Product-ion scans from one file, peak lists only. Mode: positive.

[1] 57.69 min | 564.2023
peak_mz, rel. int.
564.202, 100
